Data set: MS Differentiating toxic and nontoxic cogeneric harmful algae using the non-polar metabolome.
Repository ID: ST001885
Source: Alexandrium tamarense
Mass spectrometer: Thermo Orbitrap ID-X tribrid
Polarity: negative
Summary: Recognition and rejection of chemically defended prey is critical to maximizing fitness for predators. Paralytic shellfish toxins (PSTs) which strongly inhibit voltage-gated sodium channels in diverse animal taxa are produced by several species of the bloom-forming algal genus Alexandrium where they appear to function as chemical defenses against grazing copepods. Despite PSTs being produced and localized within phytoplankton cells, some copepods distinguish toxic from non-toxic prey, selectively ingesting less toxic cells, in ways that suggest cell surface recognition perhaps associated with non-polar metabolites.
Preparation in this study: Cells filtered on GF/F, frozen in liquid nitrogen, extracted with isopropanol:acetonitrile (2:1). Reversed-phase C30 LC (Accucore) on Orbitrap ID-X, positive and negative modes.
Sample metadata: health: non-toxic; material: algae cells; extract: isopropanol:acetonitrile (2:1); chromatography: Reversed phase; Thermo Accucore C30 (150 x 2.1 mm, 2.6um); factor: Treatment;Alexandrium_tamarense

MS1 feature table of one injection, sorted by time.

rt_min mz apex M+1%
6.55 1395.348 3.2e5 131
6.55 876.380 2.9e5 45
6.55 719.532 2.0e5 -
6.55 1281.832 7.9e4 96
6.55 515.052 7.2e4 -
6.56 1125.729 3.6e5 77
6.56 1268.809 1.5e5 99
6.56 1358.747 1.4e5 93
6.56 1020.608 7.4e4 63
6.56 926.697 7.0e4 -
6.56 280.984 7.0e4 -
6.57 1017.501 1.6e5 70
6.57 942.705 7.5e4 -
6.57 1131.820 7.5e4 84
6.58 1233.706 1.0e5 77
6.58 1049.697 9.7e4 82
6.58 1630.820 7.3e4 91
6.61 269.002 7.0e4 -
6.62 1071.715 4.1e5 70
6.62 1324.765 1.1e5 64
6.62 1039.603 1.1e5 71
6.62 726.625 8.7e4 -
6.63 930.705 2.3e5 62
6.63 1023.715 2.2e5 76
6.63 159.975 1.7e5 -
6.63 737.594 1.5e5 -
6.63 1240.920 1.5e5 76
6.63 1025.698 1.2e5 67
6.63 1052.492 9.7e4 -
6.64 1175.745 4.2e5 62
6.64 1028.569 2.3e5 94
6.64 1025.587 2.2e5 79
6.64 168.836 1.9e5 -
6.64 467.448 1.2e5 -
6.64 490.995 7.7e4 -
6.64 1169.919 3.4e5 84
6.64 170.833 3.2e5 -
6.64 969.524 2.9e5 67
6.64 1437.887 2.1e5 98
6.64 1085.644 1.7e5 66
